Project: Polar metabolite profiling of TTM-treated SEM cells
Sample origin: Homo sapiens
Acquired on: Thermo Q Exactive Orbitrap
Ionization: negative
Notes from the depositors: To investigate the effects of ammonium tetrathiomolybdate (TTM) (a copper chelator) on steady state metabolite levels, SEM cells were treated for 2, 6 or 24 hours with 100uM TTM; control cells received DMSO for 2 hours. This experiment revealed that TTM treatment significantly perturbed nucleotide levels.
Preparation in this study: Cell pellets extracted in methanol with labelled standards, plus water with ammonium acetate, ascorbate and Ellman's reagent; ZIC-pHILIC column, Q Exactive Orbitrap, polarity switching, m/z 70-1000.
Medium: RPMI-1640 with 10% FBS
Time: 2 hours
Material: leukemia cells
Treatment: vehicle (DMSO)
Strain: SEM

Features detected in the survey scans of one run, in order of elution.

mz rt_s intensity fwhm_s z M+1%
213.040 782 3.2e5 36 - -
313.997 783 2.1e5 12 - -
360.056 784 2.9e5 80 - -
235.009 785 3.1e6 20 1 7
261.025 785 2.9e6 41 1 11
263.040 785 1.2e6 27 1 11
243.014 785 1.1e6 59 1 12
225.999 785 5.7e5 19 - -
322.041 785 4.1e5 27 - -
248.973 785 2.2e5 179 - -
171.066 785 2.0e5 388 - -
276.036 786 2.3e6 13 1 9
232.046 786 1.7e6 15 1 9
451.073 786 3.2e5 102 - -
354.047 786 2.5e5 134 - -
402.067 786 2.5e5 92 - -
429.067 786 1.9e5 127 - -
279.052 790 6.9e5 11 - -
189.040 790 5.8e5 20 - -
378.067 790 3.0e5 17 - -
155.000 790 2.5e5 5 - -
397.062 790 2.3e5 96 - -
215.019 791 1.1e6 17 - -
115.040 791 7.2e5 28 - -
169.014 791 6.6e5 70 - -
143.976 792 8.3e5 14 - -
297.025 792 4.5e5 145 - -
158.993 792 3.0e5 14 - -
210.040 792 2.2e5 43 - -
343.030 794 7.9e5 127 - -
369.046 794 3.0e5 79 - -
297.036 794 2.6e5 20 - -
283.009 795 3.6e5 80 - -
187.966 796 2.1e6 13 - -
204.999 796 1.6e6 15 - -
393.067 796 1.4e6 19 1 14
132.030 796 6.2e5 13 - -
204.015 796 5.1e5 13 - -
218.030 796 2.1e5 19 - -
213.004 797 1.6e6 17 1 8
333.046 797 1.4e6 133 - -
367.051 797 7.2e5 44 - -
171.030 797 5.4e5 62 - -
314.999 797 4.0e5 18 - -
326.051 797 2.2e5 165 - -
267.035 797 2.1e5 12 - -
353.052 797 2.0e5 21 - -
351.037 798 7.3e5 7 - -
259.984 798 6.7e5 5 - -
307.047 798 6.1e5 6 - -
276.987 798 5.5e5 5 - -
394.991 798 4.4e5 6 - -
309.035 798 4.3e5 34 - -
201.999 798 4.3e5 14 - -
394.938 798 3.9e5 6 - -
394.986 798 3.7e5 6 - -
239.003 798 3.0e5 7 - -
260.992 798 3.0e5 32 - -
130.014 798 2.4e5 19 - -
174.040 798 2.4e5 30 - -
381.047 798 2.4e5 8 - -
269.013 798 2.0e5 90 - -
463.072 801 3.1e5 67 - -
270.025 802 8.6e5 39 1 13
228.999 802 6.1e5 19 - -
388.051 802 2.9e5 71 - -
316.031 804 1.0e6 30 1 14
370.041 804 6.2e5 21 1 20
350.036 804 4.6e5 15 - -
149.009 804 3.5e5 40 - -
346.041 804 3.1e5 86 - -
400.051 804 3.1e5 78 - -
339.035 804 2.3e5 154 - -
253.035 804 2.0e5 150 - -
359.025 805 1.4e6 38 - -
361.041 805 1.1e6 88 - -
394.062 805 4.8e5 18 - -
286.020 805 3.1e5 60 - -
399.056 805 2.6e5 125 - -
477.052 805 1.9e5 46 - -
279.052 807 6.8e5 9 - -
376.051 807 2.7e5 50 - -
296.041 807 2.4e5 109 - -
187.024 808 2.2e6 18 1 9
174.988 808 6.9e5 13 - -
304.039 808 2.2e5 57 - -
195.030 808 2.1e5 112 - -
265.020 809 2.5e6 15 1 12
403.052 809 9.0e5 63 - -
327.035 809 6.8e5 130 - -
445.062 809 3.9e5 70 - -
251.040 809 3.8e5 21 - -
262.020 809 3.7e5 26 - -
332.034 809 2.8e5 35 - -
389.985 809 1.9e5 90 - -
285.036 810 2.4e5 28 - -
210.004 812 2.3e6 14 1 9
331.030 812 2.0e6 40 - -
166.014 812 1.4e6 19 - -
199.024 812 4.7e5 132 - -
281.051 812 2.0e5 26 - -
140.983 814 2.6e6 15 1 7
175.024 814 9.2e5 25 - -
292.031 814 5.2e5 38 - -
415.051 814 3.8e5 83 - -
159.527 814 3.4e5 12 - -
266.030 814 2.1e5 28 - -
122.025 815 7.9e5 24 - -
281.030 815 2.5e5 77 - -
502.012 815 2.3e5 14 - -
424.035 815 2.1e5 13 - -
225.004 816 2.1e6 27 1 10
240.051 816 1.7e6 15 1 12
342.044 816 1.4e6 17 1 13
287.004 816 9.4e5 18 - -
377.036 816 5.7e5 103 - -
383.025 816 4.8e5 21 - -
216.051 816 4.8e5 17 - -
210.992 816 4.8e5 13 - -
284.041 816 4.2e5 25 - -
364.051 816 3.6e5 27 - -
364.026 816 3.1e5 13 - -
373.041 817 2.2e6 34 1 13
431.046 817 3.3e5 89 - -
310.020 817 2.4e5 90 - -
663.114 817 2.1e5 7 - -
487.072 818 2.7e5 45 - -
418.061 818 2.6e5 50 - -
320.034 818 2.1e5 40 - -
419.046 822 1.1e6 41 - -
154.998 822 8.6e5 32 - -
323.025 822 7.3e5 31 - -
282.025 822 6.2e5 22 - -
355.051 822 5.4e5 17 - -
365.036 822 4.4e5 66 - -
284.004 822 2.0e5 14 - -
479.067 822 1.9e5 86 - -
198.988 824 2.0e6 12 1 11
385.041 824 4.8e5 62 - -
302.015 824 3.8e5 17 - -
151.003 825 1.2e6 31 - -
123.009 825 9.0e5 30 - -
309.025 825 2.3e5 71 - -
299.004 825 2.2e5 25 - -
473.057 825 2.1e5 77 - -
185.045 825 1.9e5 46 - -
334.041 827 1.0e6 26 - -
449.057 827 3.8e5 78 - -
427.051 827 2.7e5 58 - -
396.969 827 2.6e5 17 - -
246.025 827 2.1e5 44 - -
194.993 829 5.5e5 40 - -
358.041 830 3.4e5 67 - -
208.025 830 2.4e5 115 - -
443.046 830 2.3e5 92 - -
437.057 831 1.1e6 23 1 16
355.031 831 4.5e5 165 - -
315.046 831 4.4e5 24 - -
328.031 833 3.2e5 99 - -
417.031 833 2.1e5 95 - -
263.004 833 1.9e5 37 - -
112.004 835 5.9e5 13 - -
237.025 835 4.6e5 23 - -
345.010 836 1.1e6 21 1 16
324.036 836 3.2e5 36 - -
281.014 836 2.4e5 28 - -
447.041 836 2.0e5 121 - -
407.047 837 3.9e5 104 - -
183.988 837 2.5e5 14 - -
273.025 840 1.9e6 52 1 12
247.009 840 1.8e6 17 1 10
240.998 840 1.3e6 21 1 12
295.009 840 5.6e5 23 - -
293.014 840 3.9e5 63 - -
522.072 840 2.7e5 18 - -
396.969 840 2.5e5 11 - -
409.062 843 4.5e5 20 - -
238.983 843 2.7e5 20 - -
259.009 847 1.4e6 21 1 10
212.020 847 9.2e5 14 - -
304.031 847 6.4e5 19 - -
401.036 847 6.3e5 57 - -
298.020 847 4.4e5 30 - -
329.051 848 8.5e5 31 - -
387.020 848 7.8e5 15 1 17
413.036 848 2.4e5 129 - -
289.020 852 2.3e6 47 1 11
227.019 852 8.2e5 41 - -
317.015 852 7.4e5 21 - -
239.019 852 4.1e5 189 - -
367.972 852 2.5e5 22 - -
332.025 853 2.6e5 38 - -
329.015 857 4.5e5 85 - -
241.035 859 4.1e5 26 - -
333.010 859 1.9e5 46 - -
396.970 860 2.5e5 11 - -
302.015 863 2.3e6 16 1 12
275.051 863 2.2e5 15 - -
195.086 864 6.2e5 28 - -
155.000 864 2.4e5 34 - -
